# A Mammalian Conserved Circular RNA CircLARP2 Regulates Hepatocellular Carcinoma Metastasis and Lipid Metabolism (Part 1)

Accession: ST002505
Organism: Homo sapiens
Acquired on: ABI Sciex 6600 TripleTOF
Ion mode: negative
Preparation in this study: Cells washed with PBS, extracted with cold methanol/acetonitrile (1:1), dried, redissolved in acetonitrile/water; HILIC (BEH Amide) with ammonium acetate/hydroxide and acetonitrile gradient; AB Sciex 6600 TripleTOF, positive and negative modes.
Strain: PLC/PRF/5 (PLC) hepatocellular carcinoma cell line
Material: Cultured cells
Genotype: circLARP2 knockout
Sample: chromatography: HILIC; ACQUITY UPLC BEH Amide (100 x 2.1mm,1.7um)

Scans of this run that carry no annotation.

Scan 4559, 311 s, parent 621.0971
      Product m/z RelativeIntensity
          479.041                 4
          397.029                24
          396.027                11
          375.050                13
          374.041                 7
          315.026                48
          314.991                10
          314.024                52
          293.043                24
          293.006                 8
          292.038                23
          233.032                11
          232.981                 3
          232.023                26
          212.043                 4
          211.040                86
          210.999                 5
          210.039               100
          142.024                 3
          141.016                 9
          129.039                 6
          128.040                13

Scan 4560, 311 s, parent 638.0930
      Product m/z RelativeIntensity
          414.034                12
          410.986                 7
          397.029                 9
          396.996                 7
          396.033                 7
          375.042                 7
          332.034                19
          315.028                19
          314.009                12
          310.050                25
          305.019                 7
          293.035                 7
          228.051               100
          223.022                12
          211.040                16
          210.037                33
          146.048                28
          143.015                 5
          142.022                 5
          141.014                26
          129.041                 5
          128.032                 5

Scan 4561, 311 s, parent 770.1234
      Product m/z RelativeIntensity
          651.040                 9
          606.068                 9
          569.020                17
          524.071                19
          487.012                 9
          469.028                22
          443.075                 9
          442.064                87
          387.025                41
          360.067               100
          332.018                 9
          315.031                 6
          314.019                 6
          306.026                12
          305.019                75
          279.060                 6
          278.063                30
          228.042                15
          223.022                22
          196.053                40
          146.046                 6
          141.014                46

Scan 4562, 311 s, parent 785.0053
      Product m/z RelativeIntensity
          643.034                23
          561.034               100
          560.990                18
          560.032                35
          479.023                73
          478.024                72
          457.055                21
          456.037                18
          397.029                50
          396.993                31
          396.022                67
          387.022                11
          375.047                21
          374.044                21
          315.026                18
          314.017                29
          305.021                16
          293.043                12
          292.033                22
          211.040                 9
          210.035                27
          141.018                14

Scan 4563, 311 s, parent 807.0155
      Product m/z RelativeIntensity
          643.034                19
          642.044                12
          561.037                54
          560.032                44
          480.041                 7
          480.005                 7
          479.032               100
          478.018                49
          457.043                 7
          398.032                 9
          397.032                42
          396.984                11
          396.027                43
          315.023                23
          314.991                 7
          314.027                47
          305.026                 5
          292.043                 7
          232.019                 9
          210.047                 5
          210.039                 5
          141.016                 7

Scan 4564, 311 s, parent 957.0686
      Product m/z RelativeIntensity
          897.046                39
          815.043                52
          806.050                39
          733.051                85
          733.024               100
          651.040                65
          642.033                39
          633.036                52
          629.012                39
          569.026                39
          561.044                39
          561.020                39
          560.032                39
          479.041                39
          479.029                52
          478.009                39
          387.019                52
          315.036                26
          314.986                26
          314.014                26
          292.036                26
          141.016                26

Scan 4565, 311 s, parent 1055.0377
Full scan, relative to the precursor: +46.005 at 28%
      Product m/z RelativeIntensity
          995.007                20
          985.024                49
          913.024                25
          903.019                30
          902.990                31
          830.986                15
          821.003                20
          797.028                20
          739.001                15
          715.035                40
          633.025                47
          552.050                15
          552.021                15
          551.021                78
          470.030                10
          469.022                70
          388.034                15
          387.025               100
          305.048                10
          305.026                77
          223.022                15
          141.018                25

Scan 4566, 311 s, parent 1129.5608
      Product m/z RelativeIntensity
          988.047                50
          961.053                50
          906.075                98
          906.041               100
          846.057                50
          824.046                50
          824.030                50
          802.042                50
          797.024                50
          742.053                50
          742.014                50
          715.024                50
          660.056                50
          633.025                83
          633.004                50
          551.021                83
          469.028                95
          387.025                83
          305.009                50
          223.030                33
          223.016                33
          141.018                33

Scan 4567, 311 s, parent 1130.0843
      Product m/z RelativeIntensity
         1070.072                41
          988.033                31
          906.053               100
          824.050                41
          802.078                41
          802.038                31
          801.036                20
          742.037                41
          715.027                58
          714.990                20
          660.027                20
          642.040                20
          638.084                31
          638.055                20
          633.032                41
          578.035                31
          551.024                41
          469.022                41
          387.039                20
          387.011                41
          305.014                31
          141.021                41

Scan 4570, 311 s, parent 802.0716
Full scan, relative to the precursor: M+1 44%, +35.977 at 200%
      Product m/z RelativeIntensity
          660.056                14
          638.048                 8
          578.035                40
          556.056                32
          496.037                52
          474.054                96
          469.028                20
          415.041                 8
          414.031               100
          392.058                82
          387.019                52
          332.029                28
          310.053                87
          306.018                 6
          305.023                49
          229.053                 8
          228.049                68
          223.020                24
          210.035                 6
          146.048                14
          141.018                27
           59.016                 8

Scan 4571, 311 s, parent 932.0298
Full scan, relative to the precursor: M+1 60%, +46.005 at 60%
      Product m/z RelativeIntensity
          904.012                10
          903.011                53
          821.998                 8
          820.995                49
          820.947                12
          738.990                32
          656.991                16
          633.022                10
          578.051                 6
          578.018                 6
          574.991                12
          551.034                26
          474.048                 6
          469.019                55
          392.058                 8
          388.032                 6
          387.019               100
          310.055                 8
          305.026                72
          228.049                10
          223.020                20
          141.021                49

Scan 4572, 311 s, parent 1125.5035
      Product m/z RelativeIntensity
         1044.046                 5
         1043.052                11
          962.042                15
          961.048                29
          880.045                22
          879.041                37
          798.048                41
          797.040               100
          716.046                28
          715.031                70
          634.033                26
          633.032                98
          552.027                10
          551.031                44
          470.036                 7
          469.028                41
          388.029                 4
          387.022                35
          305.023                19
          223.018                 5
          141.016                 8

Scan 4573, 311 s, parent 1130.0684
      Product m/z RelativeIntensity
         1070.040                18
          961.027                18
          906.049                76
          884.068                12
          880.045                19
          879.037                25
          824.050                25
          802.062                23
          798.036                38
          797.024                63
          742.041                21
          716.020                20
          715.031                96
          634.033                27
          633.029                92
          552.021                20
          551.024               100
          469.032                58
          387.019                65
          305.026                33
          223.020                13
          141.023                15

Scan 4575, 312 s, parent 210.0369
      Product m/z RelativeIntensity
          128.040               100
           45.996                 5

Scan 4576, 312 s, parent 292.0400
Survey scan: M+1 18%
      Product m/z RelativeIntensity
          128.034               100

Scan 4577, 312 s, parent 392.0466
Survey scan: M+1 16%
      Product m/z RelativeIntensity
          228.046                 3
          146.046               100
          128.034                33
          116.034                18
           74.029                 6
           72.048                 3

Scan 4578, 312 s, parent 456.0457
      Product m/z RelativeIntensity
          314.024                 5
          232.019                20
          211.003                 4
          210.037               100
          146.044                12
          141.016                10
          128.036                96
          127.993                 4

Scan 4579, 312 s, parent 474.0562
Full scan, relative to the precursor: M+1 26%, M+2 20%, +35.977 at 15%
      Product m/z RelativeIntensity
          250.026                 4
          232.023                 7
          228.046                34
          210.037                18
          146.046               100
          141.018                 5
          128.031                18
          116.034                 3
           74.027                 4

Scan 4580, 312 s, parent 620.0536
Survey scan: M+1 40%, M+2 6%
      Product m/z RelativeIntensity
          478.018                 4
          397.024                 4
          396.028                18
          374.041                19
          314.022                51
          305.019                 4
          292.038                16
          232.021                 9
          228.044                 4
          210.039               100
          146.046                10
          141.021                 7
          128.037                15
          127.998                12

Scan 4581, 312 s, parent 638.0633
      Product m/z RelativeIntensity
          414.037                 9
          410.989                 3
          396.039                 3
          396.014                 5
          392.064                 5
          374.036                 7
          332.036                14
          314.019                14
          310.050                29
          305.031                 3
          305.011                 7
          292.038                 7
          232.015                 3
          229.053                 3
          228.046               100
          223.031                 3
          223.016                 5
          210.041                30
          146.049                25
          141.014                22
          128.037                 5
          127.994                 3

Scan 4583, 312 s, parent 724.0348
      Product m/z RelativeIntensity
          560.023                23
          496.037                 7
          478.024                60
          414.032                 7
          397.021                 7
          396.019               100
          392.067                 7
          387.017                 7
          315.038                 7
          314.024                99
          310.031                 4
          308.037                 4
          306.028                 4
          305.031                 4
          305.014                 7
          232.019                14
          228.042                11
          224.014                 4
          223.026                 4
          223.014                 7
          146.041                 4
          141.014                 7

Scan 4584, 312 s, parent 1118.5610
      Product m/z RelativeIntensity
         1052.034                50
         1043.057                75
          970.061                50
          970.017                50
          961.023                50
          888.012                50
          797.036                50
          791.014                50
          715.039                50
          633.033                50
          633.004                50
          560.029                50
          551.024                75
          478.040                50
          478.021                75
          469.016                50
          396.025               100
          387.025               100
          314.022               100
          305.004                25
          232.021                25
          141.016                25

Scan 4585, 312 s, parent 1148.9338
      Product m/z RelativeIntensity
         1067.004                27
          986.003                 3
          985.002               100
          903.003                96
          821.990                 4
          821.000                83
          738.994                22
          656.988                11

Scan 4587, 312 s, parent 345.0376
      Product m/z RelativeIntensity
          141.018               100
           99.006                 9
           59.015                98

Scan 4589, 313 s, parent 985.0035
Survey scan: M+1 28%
      Product m/z RelativeIntensity
          902.994                13
          820.991                56
          739.999                 4
          738.990               100
          656.988                58
          574.985                24
          492.984                11
          410.978                10

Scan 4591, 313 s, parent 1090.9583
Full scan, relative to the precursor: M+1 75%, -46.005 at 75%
      Product m/z RelativeIntensity
         1090.949                20
         1008.969                67
          961.040                 8
          927.946                 8
          926.944               100
          926.906                20
          844.954                70
          797.052                 8
          762.956                58
          738.986                12
          715.061                 8
          680.948                12
          633.029                12
          633.008                 8
          598.939                 8
          551.031                 8
          551.005                 8
          469.026                 8
          469.001                 8
          387.039                 8
          387.022                 8
          141.014                 8

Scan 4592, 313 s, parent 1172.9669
      Product m/z RelativeIntensity
         1172.963                45
         1125.036                 5
         1091.966                13
         1090.968                81
         1090.884                 7
         1009.978                 7
         1009.955                 7
         1008.964               100
          926.957                46
          844.966                26
          797.036                 3
          763.006                 3
          762.956                 7
          715.031                 3
          680.966                 3
          680.933                 3
          633.040                 3
          633.008                 3
          598.932                 3
          551.018                 3
          469.029                 5
          141.016                 5

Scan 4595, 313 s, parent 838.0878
      Product m/z RelativeIntensity
          797.049                 8
          715.036                23
          634.048                 4
          633.030                32
          552.031                 4
          551.035                45
          470.028                 6
          469.023                66
          388.032                 6
          387.023               100
          306.023                 5
          305.021                86
          223.022                26
          141.018                37
           59.015                 4

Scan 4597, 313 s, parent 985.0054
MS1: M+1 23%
      Product m/z RelativeIntensity
          902.995                15
          821.999                 4
          820.996                59
          740.011                 4
          738.999               100
          656.996                70
          574.992                32
          492.994                12
          410.981                12

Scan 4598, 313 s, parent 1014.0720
      Product m/z RelativeIntensity
          986.031                10
          985.012                55
          902.995                61
          820.992               100
          797.037                19
          738.991                94
          716.028                 8
          715.036                30
          658.001                 8
          656.988                72
          633.033                40
          574.992                67
          551.025                55
          492.991                32
          470.040                10
          469.035                76
          410.987                17
          388.024                 8
          387.020                83
          305.019                74
          223.022                23
          141.013                45
